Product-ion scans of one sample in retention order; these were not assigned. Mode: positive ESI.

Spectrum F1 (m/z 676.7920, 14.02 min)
432.7920 100
619.4308 44
367.2257 38
425.7824 35
657.4390 34
157.0917 32
239.1568 32
390.3752 31
513.3431 31
233.1775 31
115.0835 29
397.2405 29
438.2958 29
432.7716 28
461.8181 28
395.7613 27
551.3525 27
173.0995 26
231.1631 26
457.3250 24
488.9869 24
586.3339 24
447.3040 22
453.7725 22
421.2419 21
501.8067 21
512.3117 21
641.9420 20
144.0756 20
421.2591 20
157.1067 19
305.1414 19
402.7562 19
519.4025 19
574.4551 19

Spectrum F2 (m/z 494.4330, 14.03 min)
210.1503 100
128.0734 53
182.1505 14
111.0485 13
211.1544 10
182.1695 7
138.1388 6
224.1760 6
450.2574 5
183.1650 4
111.0420 4
175.1495 4
124.0722 4
112.0547 4
196.1874 4
273.0931 3
416.3953 3
100.0755 3
224.1264 3
393.2368 3
224.9406 3
142.0911 3
247.0886 3
171.0030 2
476.4794 2
111.0365 2
100.1182 2
133.0863 2
206.2635 2
449.3402 2

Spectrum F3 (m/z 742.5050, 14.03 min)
742.5012 100
223.0592 10
379.8400 8
237.8183 7
361.3054 6
389.3170 6
104.0705 6
155.0879 6
221.2041 6
402.2704 6
724.7054 6
360.7605 6
441.3399 5
374.2903 5
450.9387 5
715.4756 5
313.2781 5
728.1552 5
281.1599 5
59.0464 4
186.1171 4
349.2291 4
724.5709 4
380.0410 4
466.3019 4

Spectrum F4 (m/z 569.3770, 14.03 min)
177.1145 100
525.3555 72
418.8128 71
552.5184 71
226.2139 54
133.0884 48
468.3041 48
470.4478 44
509.7431 43
406.2557 41
189.1706 39
409.2440 39
447.2905 39
499.3810 39
98.9818 38
179.0804 38
284.2283 38
371.2259 36
71.0860 34
283.1852 34
438.7781 33
495.3318 33

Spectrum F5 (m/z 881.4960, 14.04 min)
881.4905 100
683.4614 6
797.6213 4
175.1378 3
608.0127 2
835.5010 2
213.0135 2
733.8679 1
318.6861 1
370.3612 1
764.8338 1
799.4219 1
809.3707 1
707.6316 1
837.5781 1

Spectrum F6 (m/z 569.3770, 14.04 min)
380.2390 100
411.2515 74
177.1107 67
552.5317 67
371.2361 65
342.7251 64
427.3495 64
175.1363 52
437.7830 48
519.7474 42
283.1525 41
118.0960 39
133.0921 36
281.2825 36
313.2058 35
490.5207 35
381.2422 33
133.0847 32
441.1507 32
528.9651 32
550.5346 32
177.1222 30
216.1449 30
393.3314 30
402.2187 30
496.4512 30
379.9520 29

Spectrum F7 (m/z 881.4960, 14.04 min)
881.4915 100
254.1050 9
797.5145 2
312.7614 2
424.2960 2
587.9146 2
289.0698 2
233.1747 2
663.7653 2
847.5717 2
428.2053 2
669.4516 2
678.5414 2
178.0514 1
579.4835 1
678.0793 1
721.7780 1
797.5640 1
864.6188 1
873.5700 1

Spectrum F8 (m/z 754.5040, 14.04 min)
153.1392 100
117.0970 76
704.9772 76
417.2272 72
713.3314 62
233.1794 60
458.8110 58
495.8299 56
496.4483 56
731.4924 56
273.1815 54
648.7686 54
153.0963 52
670.6424 52
99.0816 50
640.4052 50
199.7921 44
311.1447 44
655.3358 44
100.1066 42
157.1087 42
243.1497 42
215.1691 40
460.3032 40
715.0847 40
145.1183 38
157.1002 38
264.2515 38
534.2927 38
750.4514 38
242.0799 36

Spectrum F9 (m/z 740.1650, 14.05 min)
487.1479 100
226.1715 95
620.4014 89
393.2509 80
227.2382 77
701.4632 77
292.8405 75
441.2944 70
523.3231 68
626.1224 68
375.2316 66
418.2504 66
591.3922 66
120.9806 64
558.3794 61
467.3770 59
658.9814 59
696.4567 59
696.6132 57
342.7195 55
482.9682 55
631.0745 50
698.5123 48

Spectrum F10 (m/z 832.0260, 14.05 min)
832.0326 100
215.1712 7
281.0581 6
355.0798 6
521.3517 5
587.6472 5
117.0919 5
262.1981 4
206.1434 4
251.1988 4
503.3318 4
427.2963 3
665.9396 3
504.4651 3
215.1517 3
535.3549 3
536.4111 3
662.2872 3
147.0663 3
621.3911 3
583.3253 3
746.8026 3
118.0952 3
576.3405 3
809.8511 3
281.0445 2
455.2791 2
521.4513 2
545.3677 2
829.4843 2
503.0950 2
789.1062 2

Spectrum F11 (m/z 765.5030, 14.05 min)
765.5137 100
729.5952 23
634.4271 8
666.5389 8
157.1214 7
415.2542 6
636.3954 6
615.4001 6
117.0902 6
722.3046 6
621.5711 5
192.0008 5
320.2440 5
338.1680 5
419.2335 5
491.2225 5
535.3440 5
681.5119 5
295.3699 4
207.0636 4
616.2830 4
703.6223 4

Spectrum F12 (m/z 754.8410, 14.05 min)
505.6667 100
720.5450 80
593.4026 69
692.6465 69
157.0855 57
613.9128 51
665.4626 48
513.6525 44
59.0489 41
275.0712 39
374.0943 39
665.1216 39
669.4055 39
687.4576 39
166.0905 38
503.2187 38
542.3257 38
433.2525 36
455.2513 36
484.3015 36
514.3129 36
421.3160 34
671.4518 34
728.0397 34
101.1183 33
274.2021 33
333.1975 33
507.4963 33
708.5950 33
549.3414 31
641.9079 31
647.5804 31
698.1387 31

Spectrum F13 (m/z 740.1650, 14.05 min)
609.3510 100
463.7847 92
551.3553 87
412.7461 84
262.1848 82
563.3347 76
581.9438 76
223.1391 74
298.2784 74
375.2412 74
417.2642 74
608.3889 74
128.1526 71
432.2766 71
636.9186 71
467.3065 66
556.3478 66
131.1100 63
411.2472 63
441.7873 63
628.9047 63
677.5233 60
115.0671 58
272.1536 58
390.2710 58
460.2904 58
680.5621 58
194.1167 53
518.3411 53
562.3353 53
614.3842 53
636.4195 53

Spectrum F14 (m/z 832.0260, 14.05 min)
742.1703 100
351.2183 73
215.1427 63
791.0035 57
539.8943 52
628.5672 52
185.1140 49
236.1396 46
101.0988 42
175.1365 42
346.1780 39
712.4636 39
195.1517 37
104.0609 34
492.2685 31
719.4822 31
273.2080 30
298.2243 30
503.1084 30
503.6629 30
790.8557 30
814.5797 30
816.5248 30
222.0844 28
673.9600 28
733.6202 28

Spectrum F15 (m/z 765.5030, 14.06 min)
765.5065 100
608.9147 21
350.1372 10
702.6202 9
233.1745 8
526.0156 6
654.0831 6
73.0686 5
210.1608 5
234.1771 5
737.4964 5
721.4941 4
149.0271 4
609.0370 4
677.3750 4
170.2018 4
731.6230 4
748.4407 4
131.1079 3
175.1242 3
431.2613 3
637.6209 3
679.4618 3
703.6186 3

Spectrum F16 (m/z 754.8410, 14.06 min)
608.2868 100
713.9932 49
237.1670 40
100.1093 30
605.3486 28
726.8229 27
504.3195 19
484.8528 19
513.3133 19
563.4054 19
608.3906 19
157.1344 18
279.0961 18
432.3020 18
549.3336 18
642.9490 17
709.6183 17
727.1114 17
534.4063 17
147.1215 15
291.2047 15
133.0868 15
215.1476 15
600.3649 15
157.0968 14
476.2525 14
720.5016 14
506.3391 13
539.3245 13
593.4026 13
677.4286 13
725.4954 13
385.2948 13
420.0068 13
469.3448 13

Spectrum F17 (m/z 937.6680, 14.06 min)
937.6605 100
481.6628 51
838.9651 20
456.8124 18
928.6528 14
259.1516 13
131.0753 12
172.1061 12
834.3040 11
157.0985 10
634.4263 10
930.1777 10
117.0942 9
233.1716 8
100.1172 8
185.1059 8
339.2258 8
361.7567 8
135.1176 7
194.1185 7
251.1843 7
617.3923 7
920.7681 7
935.3075 7
244.1626 6
617.5201 6
719.7930 6
441.3626 6
215.1490 6
252.1549 6
273.1782 6
775.0216 6
837.5291 6

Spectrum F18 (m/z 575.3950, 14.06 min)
262.2144 100
189.1242 96
191.0631 89
401.3096 81
409.0018 70
439.2331 70
107.0782 67
219.1650 67
239.2382 67
355.3026 67
529.4405 67
530.3165 67

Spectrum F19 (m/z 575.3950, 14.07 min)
489.4769 100
474.1459 69
558.4188 69
532.4998 63
397.3217 48
557.4565 48
109.0985 46
260.0785 44
268.2578 44
487.4323 44
512.2531 44
233.1528 42
410.1504 42
191.0735 40
377.4196 40
433.3658 40
434.4096 40
480.4647 40
148.0097 37
476.0723 37

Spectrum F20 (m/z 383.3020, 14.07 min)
81.0777 100
229.1993 26
299.2645 23
164.1447 21
306.2375 20
343.2350 19
131.0464 18
221.1204 18
383.3005 17
227.0508 15
261.1665 14
147.1160 13
281.1263 13
327.1477 13
111.1178 12
329.2041 11
343.0096 11
157.1025 11
107.0457 11
107.0864 11
150.0614 11
200.1453 11
251.0641 11
329.1465 11
133.0871 10
149.0236 10
155.0757 10
163.1478 10
248.2477 10
309.2031 10
135.0795 9
145.1018 9
151.1525 9
237.1352 9
157.0957 9

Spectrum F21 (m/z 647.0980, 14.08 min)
379.2480 100
322.7210 47
497.3135 44
496.8169 38
424.2909 33
352.2113 33
546.3502 33
504.8770 32
157.1019 28
439.2869 28
483.3632 28
342.8622 24
409.2758 24
423.3001 24
562.3710 24
388.0988 22
216.1399 21
288.2406 21
262.1941 20
411.2499 20
647.1046 20
381.2237 19
386.2789 19
395.3777 18
467.2834 18
175.1373 17
381.7278 17
388.2501 17
453.7884 17

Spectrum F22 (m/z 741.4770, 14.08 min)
741.4862 100
439.7963 11
239.1576 6
565.2820 4
263.8166 4
634.7560 4
59.0529 4
418.2245 4
513.3800 3
362.2589 3
143.1123 3
335.2230 3
67.0173 3
510.1532 3
694.4607 3
628.4561 3
263.2160 3
614.4675 3
485.2780 2
496.3622 2
724.6040 2
300.3003 2
445.2670 2
700.4563 2

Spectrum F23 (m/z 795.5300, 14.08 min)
207.1363 100
768.4822 98
780.6280 94
670.4658 92
268.1628 79
554.3502 73
180.0811 52
531.5045 52
233.1341 50
719.4766 50
750.5620 50
755.4581 50
215.1435 46
610.4030 46
562.3424 44
657.4411 44
693.4221 44
705.4998 44
634.0730 40
175.1310 38
205.1255 38
550.3192 38
678.3875 38
756.5294 38
791.1411 38
101.0546 37
151.1140 37

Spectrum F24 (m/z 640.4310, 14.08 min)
409.2645 100
439.2869 78
473.1547 68
551.5773 68
372.2306 66
505.3386 61
360.0430 59
594.3996 59
634.4313 59
472.3861 56
622.5261 54
541.4473 49
572.0904 49
595.5478 49
131.0696 46
217.1876 46
593.3181 46
80.0166 44
343.3265 44
379.2570 44
468.3009 44
509.4491 44
539.1922 44
561.3486 44
604.5422 44

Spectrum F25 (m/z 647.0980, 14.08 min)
526.3612 100
446.2861 48
409.2789 46
501.7149 38
642.9290 38
409.7611 35
518.3359 33
496.8177 30
637.4349 30
561.5064 28
174.1217 26
293.1990 26
381.2325 25
640.4339 24
582.8842 22
380.2537 22
388.2549 22
186.1264 21
468.8000 21
322.2058 20
333.2041 20
445.2603 20
591.3734 19
623.4152 19
635.0085 19
145.0879 18
405.2575 18

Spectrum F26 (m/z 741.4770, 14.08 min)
741.4855 100
108.0846 11
101.1209 8
335.2708 8
233.1786 7
455.2808 7
679.5640 7
108.0810 6
561.3605 5
691.4894 5
338.2161 5
394.2692 5
173.0990 4
241.1201 4
351.2219 4
423.3339 4
651.4172 4
382.2987 4
388.2114 4
87.0399 4
145.1183 4
185.1287 4
219.9820 4
425.3110 4
535.2967 4
543.4042 4
669.2614 4
707.4910 4
153.1606 3
457.1296 3

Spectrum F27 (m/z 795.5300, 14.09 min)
795.5279 100
748.6997 8
659.0754 7
753.5277 7
634.5073 7
207.1255 5
780.7392 5
95.0880 5
646.4056 4
586.9002 4
565.4908 4
667.0606 4
723.6514 4
230.1056 3
637.4832 3
215.1420 3
581.8481 3
342.2218 3
233.1703 3
608.3881 3
673.9335 3
727.6599 3
384.1550 3
645.4684 3
100.1141 2
658.7094 2
723.5822 2

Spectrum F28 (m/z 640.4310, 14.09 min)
640.4391 100
579.6594 10
190.1625 10
147.1053 9
275.2458 9
446.2913 8
501.2277 8
175.1329 8
549.3643 7
274.9677 7
205.1500 6
216.1376 6
313.2068 6
595.4207 6
309.3325 5
311.3253 5
153.0880 5
158.0865 5
437.2758 5
139.1127 5
261.2594 5
431.2505 5
450.8201 5
541.4960 4
606.4166 4

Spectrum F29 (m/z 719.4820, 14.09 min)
719.4921 100
186.1376 2
311.3094 1
646.4296 1
635.0809 1
713.0527 1
556.7006 1
674.5031 1
700.9437 1
663.3675 1
698.8148 1
228.1055 1
483.3002 1

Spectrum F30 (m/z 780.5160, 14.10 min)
780.5197 100
217.1838 7
584.5605 7
511.4973 5
717.5255 5
401.1979 5
161.1226 4
718.6299 4
147.0486 4
157.1309 4
717.4733 4
115.0663 4
270.2006 4
610.2580 4
647.4179 4
677.1278 4
157.1173 3
739.5563 3
756.1833 3
647.4919 3
758.9009 3
768.5003 3
254.2048 3
709.8956 3
762.6429 3
655.9983 3
145.1010 3
633.3984 3
652.4630 3

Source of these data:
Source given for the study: cover crops
Preparation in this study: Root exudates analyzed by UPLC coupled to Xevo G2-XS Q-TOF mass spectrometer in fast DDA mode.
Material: root exudate
Title: CoverCrop RootExudates LCMS/MS DDA
